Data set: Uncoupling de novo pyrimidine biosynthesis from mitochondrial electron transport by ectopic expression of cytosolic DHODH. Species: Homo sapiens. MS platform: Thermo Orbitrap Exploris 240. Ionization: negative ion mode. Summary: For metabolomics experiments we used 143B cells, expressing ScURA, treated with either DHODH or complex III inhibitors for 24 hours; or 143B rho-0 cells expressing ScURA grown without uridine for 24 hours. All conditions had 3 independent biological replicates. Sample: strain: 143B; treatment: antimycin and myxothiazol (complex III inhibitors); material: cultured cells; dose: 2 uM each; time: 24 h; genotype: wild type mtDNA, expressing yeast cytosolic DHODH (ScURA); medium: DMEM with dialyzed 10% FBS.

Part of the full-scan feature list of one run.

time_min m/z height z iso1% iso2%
17.02 406.840 1.5e5 - - -
17.02 410.858 1.3e5 - - -
17.03 60.982 2.8e5 - - -
17.03 430.993 2.2e5 - - -
17.03 428.822 1.9e5 - - -
17.05 230.914 2.8e5 - - -
17.05 394.872 1.5e5 - - -
17.06 746.812 3.6e5 - - -
17.06 115.076 1.7e5 - - -
17.10 438.848 3.5e5 - - -
17.10 184.961 1.9e5 - - -
17.10 100.040 1.4e5 - - -
17.10 270.216 1.1e5 - - -
17.11 106.041 5.0e5 - - -
17.11 78.959 3.6e5 - - -
17.11 148.052 1.6e5 - - -
17.13 157.087 2.2e5 - - -
17.13 102.056 1.5e5 - - -
17.14 60.986 5.4e5 - - -
17.14 614.812 2.4e5 - - -
17.16 61.005 1.4e5 - - -
17.17 165.041 1.9e5 - - -
17.17 256.918 1.5e5 - - -
17.17 114.020 1.2e5 - - -
17.17 191.020 1.1e5 - - -
17.20 156.946 8.3e5 - - -
17.20 60.987 6.6e5 - - -
17.20 94.993 2.0e5 - - -
17.22 83.025 1.2e6 - - -
17.22 82.030 3.0e5 - - -
17.22 60.968 1.2e5 - - -
17.24 163.062 1.9e5 - - -
17.25 269.249 2.3e5 - - -
17.25 185.155 2.0e5 - - -
17.25 430.993 1.3e5 - - -
17.27 111.020 1.7e5 - - -
17.28 71.014 1.3e5 - - -
17.30 68.996 2.6e5 - - -
17.30 216.925 1.4e5 - - -
17.31 116.929 1.0e6 - - -
17.31 162.960 3.4e5 - - -
17.35 131.035 1.1e5 - - -
17.38 60.986 6.9e5 - - -
17.39 101.024 4.0e5 - - -
17.39 430.993 2.1e5 - - -
17.41 129.056 3.2e5 - - -
17.41 184.961 2.1e5 - - -
17.44 106.041 1.4e6 - - -
17.44 68.014 5.5e5 - - -
17.44 115.040 3.3e5 - - -
17.44 86.025 2.7e5 - - -
17.49 194.906 1.0e6 - - -
17.49 228.932 9.4e5 - - -
17.49 235.121 8.4e5 - - -
17.49 122.968 3.3e5 - - -
17.49 281.249 3.2e5 - - -
17.49 188.939 2.4e5 - - -
17.49 199.134 2.2e5 - - -
17.49 90.971 1.3e5 - - -
17.50 294.915 1.5e5 - - -
17.52 162.982 2.1e5 - - -
17.52 364.877 1.8e5 - - -
17.52 89.043 1.6e5 - - -
17.53 60.986 4.3e5 - - -
17.53 213.186 2.6e5 - - -
17.55 105.056 1.8e5 - - -
17.56 213.150 1.9e5 - - -
17.58 156.946 5.2e5 - - -
17.58 255.224 1.4e5 - - -
17.58 216.925 1.4e5 - - -
17.60 196.939 1.7e6 - - -
17.60 60.987 7.0e5 - - -
17.60 61.000 5.6e5 - - -
17.60 226.864 3.9e5 - - -
17.60 143.071 2.3e5 - - -
17.60 165.041 2.2e5 - - -
17.61 106.041 7.3e5 - - -
17.61 157.087 3.3e5 - - -
17.61 84.009 1.9e5 - - -
17.61 256.918 1.3e5 - - -
17.63 83.025 3.3e5 - - -
17.63 96.009 1.2e5 - - -
17.64 194.906 8.6e5 - - -
17.64 100.986 7.3e5 - - -
17.64 185.155 1.8e5 - - -
17.66 78.959 2.5e5 - - -
17.69 199.134 2.2e5 - - -
17.69 294.916 1.9e5 - - -
17.69 526.884 1.4e5 - - -
17.74 98.967 2.4e5 - - -
17.74 614.812 1.7e5 - - -
17.77 106.041 7.7e5 - - -
17.77 83.025 5.2e5 - - -
17.77 74.025 3.6e5 - - -
17.77 128.997 2.5e5 - - -
17.77 86.025 1.8e5 - - -
17.77 162.982 1.5e5 - - -
17.80 237.134 3.6e5 - - -
17.80 364.877 2.1e5 - - -
17.80 165.041 2.1e5 - - -
17.80 184.968 1.8e5 - - -
17.82 199.000 1.7e5 - - -
17.82 143.108 1.5e5 - - -
17.83 213.150 2.6e5 - - -
17.85 199.170 5.7e5 - - -
17.85 94.993 1.9e5 - - -
17.86 60.999 5.1e5 - - -
17.86 68.996 2.3e5 - - -
17.88 285.271 2.0e5 - - -
17.88 293.176 1.9e5 - - -
17.88 342.895 1.8e5 - - -
17.89 89.024 5.3e5 - - -
17.89 80.965 5.3e5 - - -
17.93 60.986 7.2e5 - - -
17.93 226.865 2.9e5 - - -
17.93 269.248 2.4e5 - - -
17.96 196.939 1.2e6 - - -
17.96 91.022 8.4e5 - - -
17.97 98.967 1.9e5 - - -
17.97 430.993 1.8e5 - - -
18.00 258.913 5.7e5 - - -
18.00 157.087 2.0e5 - - -
18.00 102.064 1.4e5 - - -
18.02 162.982 2.5e5 - - -
18.04 334.896 1.8e5 - - -
18.04 185.155 1.8e5 - - -
18.05 196.938 9.6e5 - - -
18.05 205.160 5.9e5 - - -
18.05 293.176 2.3e5 - - -
18.05 199.000 1.7e5 - - -
18.07 113.024 1.5e5 - - -
18.08 60.991 1.2e6 - - -
18.08 60.999 6.0e5 - - -
18.11 324.885 1.7e5 - - -
18.13 196.939 1.0e6 - - -
18.13 204.913 1.3e5 - - -
18.15 102.056 2.3e5 - - -
18.15 90.934 1.1e5 - - -
18.16 297.244 2.8e5 - - -
18.16 115.076 1.7e5 - - -
18.18 78.959 2.3e5 - - -
18.19 281.161 2.2e5 - - -
18.21 162.960 4.9e5 - - -
18.22 241.217 3.7e5 - - -
18.24 128.997 2.6e5 - - -
18.24 140.978 2.5e5 - - -
18.24 156.946 2.3e5 - - -
18.24 224.916 2.2e5 - - -
18.26 221.155 1.7e5 - - -
18.27 61.000 6.4e5 - - -
18.27 96.009 1.5e5 - - -
18.29 87.045 1.8e5 - - -
18.29 68.996 1.6e5 - - -
18.30 61.003 1.9e5 - - -
18.32 98.967 1.8e5 - - -
18.34 165.041 2.2e5 - - -
18.35 400.867 1.7e5 - - -
18.35 156.946 1.7e5 - - -
18.37 171.067 2.5e5 - - -
18.37 82.030 2.4e5 - - -
18.37 269.249 1.9e5 - - -
18.37 206.950 1.7e5 - - -
18.38 364.877 2.1e5 - - -
18.38 312.914 1.7e5 - - -
18.38 60.981 1.7e5 - - -
18.40 84.009 2.5e5 - - -
18.42 285.271 1.8e5 - - -
18.43 226.862 5.4e5 - - -
18.43 294.904 2.8e5 - - -
18.43 96.009 1.3e5 - - -
18.45 60.986 8.1e5 - - -
18.45 196.939 7.3e5 - - -
18.46 255.237 2.1e5 - - -
18.51 166.994 1.4e5 - - -
18.51 199.134 1.3e5 - - -
18.53 61.003 1.7e5 - - -
18.54 213.150 2.2e5 - - -
18.56 226.863 5.5e5 - - -
18.58 224.916 2.2e5 - - -
18.58 271.228 1.5e5 - - -
18.58 143.071 1.1e5 - - -
18.61 60.999 6.3e5 - - -
18.63 185.118 2.9e5 - - -
18.63 157.087 2.2e5 - - -
18.63 61.006 1.9e5 - - -
18.63 156.945 1.5e5 - - -
18.64 285.271 2.2e5 - - -
18.64 165.041 1.6e5 - - -
18.66 206.047 2.0e5 - - -
18.66 74.025 2.0e5 - - -
18.67 204.913 2.0e5 - - -
18.69 206.950 2.7e5 - - -
18.70 184.968 2.2e5 - - -
18.72 68.996 1.6e5 - - -
18.75 199.000 2.3e5 - - -
18.75 294.904 2.0e5 - - -
18.75 331.000 1.3e5 - - -
18.77 60.986 7.1e5 - - -
18.79 188.939 3.3e5 - - -
18.80 89.043 2.1e5 - - -
